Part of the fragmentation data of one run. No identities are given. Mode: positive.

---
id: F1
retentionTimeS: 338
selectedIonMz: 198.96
mz: [65.62,70.95,92.54,110.98,120.95,125.01,132.10,134.95,138.95,140.96,148.96,151.01,156.97,158.97,167.07,174.97,175.00,176.98,183.09,185.11,194.99,198.93]
intensity: [250,245,225,220,367,230,245,240,999,240,235,269,514,309,294,245,274,617,225,235,245,279]

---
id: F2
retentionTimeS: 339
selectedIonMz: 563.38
mz: [169.50,226.95,295.88,308.63,324.87,356.17,369.35,374.45,396.07,454.76,462.79,470.78,472.76,491.34,499.68,500.83,502.80,519.02,539.56,546.33,563.38,563.45]
intensity: [143,110,196,143,122,143,110,159,118,143,135,106,118,118,155,90,151,90,110,114,999,135]

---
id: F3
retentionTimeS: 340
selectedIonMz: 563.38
mz: [191.14,219.04,249.12,305.04,323.37,327.51,334.87,353.70,368.13,369.86,406.80,425.46,433.14,440.81,447.63,483.82,505.32,528.36,548.31,561.31,561.35,563.37]
intensity: [134,134,173,260,142,433,150,268,393,299,283,55,220,338,189,417,181,268,197,275,338,999]

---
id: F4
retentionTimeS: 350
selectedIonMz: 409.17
mz: [105.01,134.07,188.56,198.93,220.88,276.96,278.00,289.10,294.17,296.85,297.91,308.84,309.57,314.87,331.87,332.86,332.89,347.54,352.89,353.56,385.86,409.16]
intensity: [119,108,154,110,113,129,119,163,103,108,179,113,113,106,108,119,129,103,124,113,108,999]

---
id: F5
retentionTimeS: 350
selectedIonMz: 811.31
mz: [45.56,59.62,99.48,150.71,182.60,199.46,223.01,297.56,315.16,326.62,424.97,425.13,425.19,426.14,427.14,427.18,616.78,622.21,640.88,643.94,680.71,809.48]
intensity: [71,52,55,59,72,67,59,74,59,53,64,999,106,429,136,68,72,60,60,70,57,60]

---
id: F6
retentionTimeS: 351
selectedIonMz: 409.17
mz: [111.85,117.02,121.06,121.09,167.85,206.91,212.91,220.70,242.94,249.65,289.11,289.14,298.41,309.88,321.87,331.16,334.87,351.35,363.10,372.69,388.88,409.16]
intensity: [82,89,112,94,78,84,101,77,107,77,189,148,94,78,104,84,147,82,84,75,84,999]

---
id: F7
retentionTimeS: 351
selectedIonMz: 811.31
mz: [91.95,159.77,164.70,240.09,248.99,317.56,339.60,351.25,356.94,380.29,383.72,401.05,416.98,425.14,425.53,425.85,426.14,426.31,426.66,427.14,428.14,591.81]
intensity: [55,79,51,52,65,55,65,45,48,51,48,72,68,999,55,56,249,49,52,356,63,67]

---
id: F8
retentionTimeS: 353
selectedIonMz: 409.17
mz: [99.82,112.49,114.03,115.83,219.10,227.06,242.39,243.86,263.34,273.09,276.35,293.74,308.92,318.87,321.21,334.86,334.91,337.94,343.25,352.88,366.85,409.16]
intensity: [171,148,188,174,171,154,148,184,151,178,174,215,221,181,158,198,164,151,148,194,148,999]

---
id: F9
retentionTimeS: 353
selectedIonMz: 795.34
mz: [136.91,194.97,204.40,223.64,241.31,342.23,394.85,407.20,409.16,410.17,411.18,412.17,423.02,446.08,464.37,471.00,508.82,588.26,636.81,649.67,721.59,722.72]
intensity: [123,75,105,100,78,144,125,100,999,217,89,71,66,114,100,80,66,121,84,96,82,73]

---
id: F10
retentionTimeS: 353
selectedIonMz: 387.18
mz: [103.05,104.06,105.02,105.07,106.07,121.06,170.93,221.93,265.34,268.42,275.13,281.36,282.88,289.39,293.15,324.33,335.09,350.85,352.86,361.99,365.84,370.87]
intensity: [390,330,263,999,330,579,165,300,338,300,248,323,270,315,248,353,210,195,473,278,390,330]

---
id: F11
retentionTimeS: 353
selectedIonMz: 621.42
mz: [235.13,262.15,265.09,318.92,319.02,327.88,390.25,395.16,397.36,409.16,410.17,416.59,431.08,473.35,494.33,515.98,524.79,552.95,590.01,605.27,621.31,621.42]
intensity: [248,162,222,179,154,218,192,137,243,320,316,166,192,248,124,175,137,137,128,205,149,999]

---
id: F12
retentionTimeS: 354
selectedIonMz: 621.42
mz: [192.60,293.22,310.95,337.16,345.34,360.88,382.35,382.81,383.84,390.88,405.96,409.18,465.93,478.35,481.39,486.99,489.76,499.68,502.80,550.74,564.80,621.42]
intensity: [245,237,194,206,175,190,175,140,152,175,144,148,198,140,175,194,148,140,171,198,171,999]

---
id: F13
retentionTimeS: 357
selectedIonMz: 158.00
mz: [97.94,97.95,106.96,115.97,116.47,124.97,125.27,125.48,125.98,130.07,133.98,134.48,135.94,142.07,142.09,142.98,144.09]
intensity: [500,999,521,532,554,706,163,423,662,576,510,521,337,500,239,586,358]

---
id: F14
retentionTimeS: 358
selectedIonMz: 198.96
mz: [47.66,63.66,89.02,96.38,120.95,122.96,134.10,137.86,138.95,139.96,140.96,149.94,152.97,156.96,158.95,158.97,168.97,173.03,174.98,175.99,176.98,177.32]
intensity: [239,329,365,251,580,245,281,221,838,227,215,174,155,999,317,329,221,305,778,311,275,215]

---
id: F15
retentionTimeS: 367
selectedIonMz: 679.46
mz: [87.98,295.80,314.03,379.14,415.80,423.12,436.89,438.34,450.81,470.81,479.27,495.80,502.81,520.76,569.21,578.75,596.71,608.02,662.42,677.42,679.46,679.54]
intensity: [203,108,170,166,211,129,108,182,91,191,100,137,137,174,112,83,112,100,158,153,999,332]

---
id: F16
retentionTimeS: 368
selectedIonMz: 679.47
mz: [101.06,122.06,132.99,261.09,261.15,448.32,452.57,464.81,466.82,469.38,477.79,479.26,495.80,502.33,524.79,528.79,609.28,635.07,642.63,663.39,679.10,679.46]
intensity: [165,226,282,195,195,143,139,135,174,169,178,217,174,126,126,130,178,195,200,165,182,999]

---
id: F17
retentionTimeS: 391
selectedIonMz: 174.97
mz: [69.25,116.93,133.10,140.97,150.44,152.96,156.96,156.97,157.95,158.96,174.97,175.12]
intensity: [150,430,483,612,54,258,580,999,387,204,526,344]

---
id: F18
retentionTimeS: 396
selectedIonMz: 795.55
mz: [57.46,252.01,317.02,364.34,374.23,403.84,411.00,488.34,488.53,507.11,568.76,572.87,581.28,584.75,606.77,608.24,624.52,633.73,652.72,726.67,793.59,795.53]
intensity: [142,250,260,132,181,245,206,122,122,171,245,162,152,132,137,122,157,201,142,191,137,999]

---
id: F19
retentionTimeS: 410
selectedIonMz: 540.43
mz: [93.07,95.01,95.08,99.39,102.09,104.66,112.92,113.02,123.12,197.04,283.26,283.31,284.27,312.46,318.80,340.32,366.35,382.88,391.93,395.03,395.50,409.24]
intensity: [221,192,250,221,283,298,226,226,490,202,999,307,591,197,197,653,211,221,255,216,221,264]

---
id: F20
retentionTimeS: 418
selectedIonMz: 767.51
mz: [77.19,87.57,226.95,245.00,249.15,288.92,305.16,358.87,360.19,421.24,461.99,509.04,517.81,561.36,566.28,567.43,615.38,616.80,625.74,765.44,765.50,767.51]
intensity: [297,246,275,246,290,311,275,261,246,304,261,224,261,261,348,261,246,246,246,304,232,999]

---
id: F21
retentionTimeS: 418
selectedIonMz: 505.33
mz: [76.70,133.10,203.06,240.06,263.12,319.19,324.85,324.88,342.88,349.23,363.29,392.84,400.84,407.23,438.32,445.27,458.28,495.28,502.23,502.33,505.31,505.34]
intensity: [566,566,799,549,599,649,716,633,932,849,716,583,566,699,782,616,633,549,633,666,833,999]

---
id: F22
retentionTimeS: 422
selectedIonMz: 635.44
mz: [112.11,156.95,158.96,181.48,228.96,277.15,309.12,321.20,341.30,347.19,364.19,365.13,367.14,390.80,392.28,392.86,421.83,478.33,559.67,635.30,635.44,635.53]
intensity: [158,267,237,262,208,163,336,198,183,163,218,183,193,218,198,208,223,193,228,208,999,267]

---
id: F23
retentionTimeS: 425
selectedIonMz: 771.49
mz: [119.82,158.96,223.05,226.95,244.14,275.13,303.14,322.86,375.20,435.81,462.25,470.73,482.80,492.53,507.27,630.18,632.78,681.65,685.34,707.38,771.40,771.48]
intensity: [206,190,211,370,291,169,196,190,169,174,190,222,243,180,196,217,174,217,174,174,174,999]

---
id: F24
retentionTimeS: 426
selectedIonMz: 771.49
mz: [158.97,200.10,226.95,228.98,243.11,339.15,362.93,424.43,426.84,433.28,476.38,505.38,515.75,552.26,565.76,579.39,606.54,681.91,687.43,721.57,768.01,771.49]
intensity: [275,201,317,296,233,206,211,243,190,174,227,201,185,164,259,233,248,270,227,174,217,999]

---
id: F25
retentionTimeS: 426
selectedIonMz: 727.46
mz: [139.07,147.81,184.89,251.02,292.22,301.14,339.18,347.15,361.31,362.87,388.18,412.84,415.34,474.84,481.82,550.77,633.93,685.41,686.64,727.46,727.52,727.68]
intensity: [165,169,193,130,165,145,142,138,157,138,138,138,157,173,193,165,165,161,173,999,268,153]

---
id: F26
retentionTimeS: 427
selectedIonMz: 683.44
mz: [58.48,121.10,146.74,158.97,225.08,254.15,282.84,302.14,343.20,347.14,349.14,378.19,407.24,415.29,435.34,444.82,520.83,544.76,597.34,679.38,681.91,683.43]
intensity: [393,433,268,456,275,275,322,378,425,346,315,456,354,330,283,307,338,275,299,291,354,999]

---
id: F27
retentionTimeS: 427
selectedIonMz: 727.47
mz: [87.73,171.06,173.05,200.14,207.06,228.13,244.11,245.14,261.10,355.36,381.29,391.21,393.23,430.81,440.80,536.25,642.60,666.48,670.46,685.42,725.62,727.46]
intensity: [177,165,165,209,169,160,180,201,156,225,165,189,165,185,185,169,173,180,165,156,189,999]

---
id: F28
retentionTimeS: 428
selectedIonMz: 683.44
mz: [179.10,184.11,184.16,195.22,199.09,213.13,215.09,255.16,262.10,287.14,303.18,349.22,367.28,369.85,407.22,420.77,441.38,479.86,644.92,658.07,669.40,683.44]
intensity: [207,300,207,335,207,217,236,221,251,236,231,226,226,217,207,231,226,202,226,251,217,999]

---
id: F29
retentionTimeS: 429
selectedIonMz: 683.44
mz: [141.05,162.94,199.10,226.32,243.12,263.14,265.11,287.15,331.17,338.85,345.23,367.21,390.85,391.20,555.45,556.54,640.71,647.40,652.94,681.86,683.07,683.44]
intensity: [120,125,138,120,128,170,117,125,112,114,117,125,128,112,109,120,117,146,106,106,114,999]

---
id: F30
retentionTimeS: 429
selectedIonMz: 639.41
mz: [48.06,153.09,191.20,192.49,227.13,239.16,275.16,301.16,301.24,305.20,331.18,331.21,344.85,347.05,371.16,381.73,399.88,480.36,496.66,554.31,636.89,639.41]
intensity: [177,156,122,147,159,131,140,150,150,156,144,140,171,147,211,174,144,134,150,217,147,999]

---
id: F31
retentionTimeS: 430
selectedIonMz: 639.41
mz: [95.08,155.07,186.09,188.07,208.62,224.45,322.89,323.19,324.87,327.28,371.18,390.84,395.05,448.38,505.34,553.29,553.32,554.28,562.16,626.37,637.50,639.40]
intensity: [100,109,119,221,105,121,107,107,126,98,100,116,102,102,107,156,177,112,114,109,123,999]

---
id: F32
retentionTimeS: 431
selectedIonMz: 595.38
mz: [128.75,153.80,184.89,186.09,227.12,243.12,306.03,335.23,345.23,351.17,383.20,391.37,409.33,480.28,505.40,509.28,509.82,531.25,533.41,564.88,595.38,595.45]
intensity: [107,123,110,178,132,129,113,159,135,123,116,150,144,132,126,316,135,129,120,190,999,211]

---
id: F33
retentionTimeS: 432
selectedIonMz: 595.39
mz: [82.19,126.06,126.12,140.27,155.06,156.07,171.06,183.14,200.09,226.66,243.13,253.32,316.83,331.16,347.17,375.19,448.75,509.27,510.29,595.28,595.38,595.48]
intensity: [119,99,97,99,97,115,103,129,123,123,121,97,105,99,101,99,97,202,139,111,999,139]

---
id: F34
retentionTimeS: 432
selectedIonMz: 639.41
mz: [139.07,165.05,222.09,226.96,227.13,243.12,253.14,304.12,318.85,359.27,370.88,407.81,416.19,417.37,523.36,539.30,600.23,616.72,621.75,636.41,639.41,639.50]
intensity: [157,165,135,187,191,195,168,142,165,142,157,206,150,180,153,161,153,183,157,206,999,146]

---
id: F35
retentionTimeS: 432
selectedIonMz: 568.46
mz: [80.96,102.09,123.12,136.07,170.11,187.87,253.10,281.32,282.28,292.96,311.29,312.29,313.33,322.87,350.81,368.35,369.35,370.35,407.18,415.28,485.30,486.22]
intensity: [241,253,282,270,247,247,247,229,253,300,829,300,253,270,247,999,470,247,264,264,235,264]

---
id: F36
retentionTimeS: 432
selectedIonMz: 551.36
mz: [53.92,101.22,117.97,141.06,144.38,155.06,159.48,171.06,190.97,200.09,207.09,266.91,274.89,289.22,307.20,337.16,409.85,465.26,474.06,474.28,551.28,551.36]
intensity: [205,188,167,180,180,180,188,171,176,192,163,213,184,184,171,192,171,184,205,234,230,999]

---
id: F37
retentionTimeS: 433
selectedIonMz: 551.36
mz: [96.57,121.10,135.01,156.08,199.10,213.11,221.12,257.18,262.14,303.13,349.17,399.91,404.90,442.63,465.26,478.52,490.33,491.26,511.85,549.32,549.36,551.36]
intensity: [80,65,97,75,89,71,97,104,95,106,69,84,88,95,75,78,99,69,80,71,67,999]

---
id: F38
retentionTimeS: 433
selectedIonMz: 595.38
mz: [140.08,155.07,175.10,243.12,273.14,306.86,326.97,331.20,332.90,349.28,360.83,374.72,394.36,413.26,464.83,507.44,534.81,571.02,574.44,578.43,593.38,595.38]
intensity: [127,174,182,185,149,174,124,131,142,134,153,149,131,167,134,134,127,214,134,149,142,999]

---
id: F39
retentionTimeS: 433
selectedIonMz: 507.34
mz: [93.50,101.28,109.10,111.04,127.34,145.78,162.94,171.06,183.10,218.18,220.93,277.18,296.88,303.14,353.15,399.12,404.16,407.25,412.85,417.31,431.27,507.33]
intensity: [241,219,237,166,289,215,171,210,215,184,171,175,166,166,166,162,210,162,241,171,202,999]

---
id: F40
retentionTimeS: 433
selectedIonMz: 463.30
mz: [123.04,137.09,199.09,226.91,235.14,236.14,249.10,252.00,275.67,322.44,347.17,391.14,401.21,417.18,418.74,419.21,419.31,443.30,460.81,461.33,463.30,463.35]
intensity: [150,305,335,138,305,305,191,257,132,197,263,191,114,174,431,221,191,221,203,245,999,269]

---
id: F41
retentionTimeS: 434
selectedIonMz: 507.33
mz: [75.61,91.12,112.05,127.04,142.05,155.07,171.06,200.10,204.07,206.11,217.09,235.13,239.10,260.86,261.13,266.88,306.87,309.35,323.73,369.14,421.23,507.33]
intensity: [82,82,70,101,84,84,87,74,74,73,82,117,93,71,115,77,76,89,73,71,126,999]

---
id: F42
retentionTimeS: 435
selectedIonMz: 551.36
mz: [136.06,140.96,150.26,156.07,173.07,173.13,189.62,199.09,229.97,271.15,280.10,311.14,331.17,459.36,495.30,498.24,531.42,546.87,547.43,548.33,551.35,551.45]
intensity: [108,108,97,110,97,123,117,90,110,94,112,108,97,108,121,99,128,101,101,148,999,92]

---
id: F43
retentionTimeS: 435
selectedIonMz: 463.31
mz: [109.11,127.04,156.08,190.37,215.09,223.07,263.19,265.96,265.99,279.16,294.14,307.13,349.60,372.26,377.21,378.20,387.27,391.62,419.19,426.23,459.34,463.30]
intensity: [134,168,151,81,98,145,151,112,104,120,81,123,112,78,106,67,73,81,73,106,134,999]

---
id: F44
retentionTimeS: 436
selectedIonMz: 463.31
mz: [111.04,117.19,127.04,151.43,156.08,186.09,188.06,189.01,200.10,209.12,215.13,244.65,261.41,265.34,307.22,331.20,374.82,377.19,377.88,436.26,444.23,463.30]
intensity: [54,58,99,52,88,50,106,55,57,57,50,50,53,60,53,60,53,64,53,53,53,999]

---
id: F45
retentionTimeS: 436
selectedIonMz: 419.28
mz: [128.17,148.04,170.25,171.06,199.10,200.10,215.93,218.94,222.91,225.83,274.89,292.14,293.14,293.18,333.16,341.24,357.23,358.85,392.28,393.43,394.35,419.28]
intensity: [82,80,76,118,109,90,76,97,92,78,90,93,254,82,101,86,82,78,82,84,86,999]

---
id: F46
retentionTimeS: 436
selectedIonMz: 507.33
mz: [127.04,155.06,171.06,178.09,200.10,215.08,237.07,243.12,257.05,261.14,302.27,307.22,373.14,380.24,417.26,421.24,429.32,456.42,505.34,505.38,507.33,507.42]
intensity: [91,96,208,89,110,96,125,134,103,93,101,96,103,129,122,132,108,115,244,96,999,141]

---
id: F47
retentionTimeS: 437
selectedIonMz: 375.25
mz: [47.74,112.05,150.20,152.07,185.10,222.91,224.40,227.06,235.10,248.10,249.10,261.11,295.18,308.91,309.16,318.16,333.15,373.58,375.25,375.29,375.38,375.54]
intensity: [259,150,213,196,125,138,117,134,163,117,163,251,192,29,42,167,238,67,999,217,50,100]

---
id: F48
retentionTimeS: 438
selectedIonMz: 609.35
mz: [261.20,270.18,273.14,281.16,295.16,305.16,306.85,331.25,343.02,374.20,456.34,461.38,503.33,519.40,525.40,564.81,600.12,606.27,606.40,607.38,609.34,609.46]
intensity: [163,216,264,255,149,380,207,192,163,192,178,192,154,163,192,178,168,202,159,216,999,240]

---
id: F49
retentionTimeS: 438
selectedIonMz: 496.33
mz: [123.04,139.04,139.07,146.76,158.96,181.15,220.93,226.94,239.07,251.13,307.15,319.25,320.30,330.20,357.20,360.16,363.30,377.24,434.59,479.25,493.31,496.33]
intensity: [188,157,197,197,175,179,188,175,148,166,202,157,175,161,157,130,125,152,130,152,157,999]

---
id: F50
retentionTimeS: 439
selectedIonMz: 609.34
mz: [112.01,123.11,155.23,263.22,272.93,277.21,279.17,331.22,332.77,352.13,352.19,378.87,398.81,407.30,453.99,485.80,597.56,605.90,606.38,609.18,609.35,609.52]
intensity: [210,182,170,182,162,154,206,142,150,158,162,125,125,214,170,146,133,150,186,166,999,158]

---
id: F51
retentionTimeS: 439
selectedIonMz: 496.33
mz: [50.15,125.58,158.97,177.09,220.93,249.92,269.15,288.89,291.90,311.26,320.18,322.89,357.13,371.18,392.99,429.28,452.28,461.31,476.29,496.33,496.52,496.64]
intensity: [270,205,394,308,178,238,265,184,200,189,238,178,205,178,232,200,189,389,184,999,270,194]

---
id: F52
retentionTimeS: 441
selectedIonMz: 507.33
mz: [80.04,151.08,211.11,226.96,230.92,262.92,309.17,371.15,372.16,382.89,389.22,412.87,460.35,465.22,470.26,472.26,491.41,504.82,505.23,505.33,507.21,507.34]
intensity: [205,183,266,166,155,189,255,422,244,294,283,172,172,166,228,222,194,255,211,289,161,999]

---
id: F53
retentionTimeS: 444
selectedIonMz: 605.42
mz: [80.39,165.31,179.12,223.20,293.14,305.17,310.12,337.19,371.73,398.88,417.29,418.28,429.32,444.73,488.87,491.47,493.58,533.33,570.36,603.55,605.22,605.44]
intensity: [175,227,180,180,206,155,227,247,160,237,201,273,190,283,278,170,216,196,216,175,165,999]

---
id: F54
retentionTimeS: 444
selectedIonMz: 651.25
mz: [55.98,149.02,154.01,168.11,226.95,237.10,242.92,243.01,298.07,307.11,376.32,377.22,415.32,423.85,522.83,561.38,625.09,648.09,649.45,650.85,651.26,651.40]
intensity: [579,379,599,599,862,421,452,410,484,431,442,515,400,515,389,410,589,494,536,599,999,589]

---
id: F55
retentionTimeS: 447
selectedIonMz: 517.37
mz: [102.46,142.93,159.96,187.50,189.11,200.94,200.97,205.12,219.14,221.06,237.32,293.89,300.19,315.18,329.19,339.10,385.20,418.33,448.78,459.25,515.41,517.37]
intensity: [197,257,175,213,240,175,175,197,306,202,284,218,207,207,344,262,257,240,218,218,284,999]

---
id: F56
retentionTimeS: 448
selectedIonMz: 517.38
mz: [61.88,163.00,185.13,185.89,235.12,243.94,267.20,272.75,292.23,292.97,306.17,313.87,315.24,317.20,382.81,387.26,417.25,487.69,510.84,514.43,515.32,517.37]
intensity: [326,171,202,274,176,202,259,248,233,181,191,300,197,243,243,176,228,191,269,207,274,999]

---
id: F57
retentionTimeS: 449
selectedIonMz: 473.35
mz: [111.04,123.13,152.99,229.26,238.87,251.04,263.12,289.09,299.51,305.08,318.20,332.14,361.27,387.16,405.16,417.27,423.16,423.20,471.28,471.38,473.34,473.42]
intensity: [233,188,259,238,228,203,254,193,228,188,147,213,188,208,203,183,208,203,289,183,999,274]

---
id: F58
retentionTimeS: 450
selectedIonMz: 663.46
mz: [205.00,212.03,217.62,226.95,327.06,338.84,358.15,359.26,361.27,383.15,412.84,439.19,495.26,495.81,502.32,551.34,590.81,643.78,659.92,660.42,663.41,663.44]
intensity: [619,595,488,583,547,535,452,511,500,464,511,488,595,523,654,476,452,738,738,559,606,999]

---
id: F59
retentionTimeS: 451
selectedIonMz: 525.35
mz: [128.95,156.09,162.94,184.89,228.05,238.13,239.09,263.16,271.16,284.89,314.83,348.67,357.14,391.82,395.08,410.02,469.29,482.84,499.38,519.15,525.28,525.35]
intensity: [215,341,209,269,299,161,197,227,263,180,120,185,251,203,239,155,185,203,197,138,132,999]

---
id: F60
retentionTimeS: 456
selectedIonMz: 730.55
mz: [101.47,148.78,149.13,173.19,194.09,195.10,213.09,221.38,226.94,292.30,310.32,330.33,354.17,444.24,453.36,536.51,537.52,554.53,593.54,694.95,728.47,729.00]
intensity: [243,228,212,233,280,228,223,197,197,321,321,212,223,197,233,999,300,248,197,274,238,238]

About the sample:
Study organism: Actinomyces
MS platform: maXis
Title: ICBG Stuffs Upload
